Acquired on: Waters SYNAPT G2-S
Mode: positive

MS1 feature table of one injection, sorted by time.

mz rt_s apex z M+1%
732.522 653 4.5e2 - -
814.578 654 9.0e2 1 38
538.363 654 6.6e2 - -
733.544 654 5.5e2 - -
594.370 654 5.2e2 - -
1042.776 654 5.0e2 - -
864.587 654 4.7e2 - -
523.471 654 4.2e2 - -
684.205 654 4.0e2 - -
334.339 654 3.5e2 - -
840.639 655 2.2e3 1 40
732.513 655 1.0e3 - -
689.487 655 6.6e2 - -
783.608 655 5.4e2 - -
706.507 655 5.2e2 - -
700.571 655 5.2e2 1 60
388.394 655 4.3e2 - -
699.596 655 3.7e2 - -
675.515 656 5.5e2 - -
700.525 656 5.3e2 - -
931.756 656 4.1e2 - -
775.572 656 4.0e2 - -
795.602 656 3.8e2 - -
612.455 657 5.6e2 - -
957.773 657 5.2e2 - -
611.450 658 8.2e2 - -
577.439 658 6.9e2 - -
199.181 658 4.5e2 - -
605.490 658 4.0e2 - -
527.432 658 3.8e2 - -
776.582 658 3.8e2 - -
291.141 658 3.6e2 - -
664.510 659 3.2e3 2 66
627.426 659 7.0e2 1 43
909.804 659 5.7e2 - -
868.645 659 3.9e2 - -
710.593 659 3.8e2 - -
796.615 660 3.0e3 1 48
537.536 660 7.9e2 - -
506.316 660 7.8e2 - -
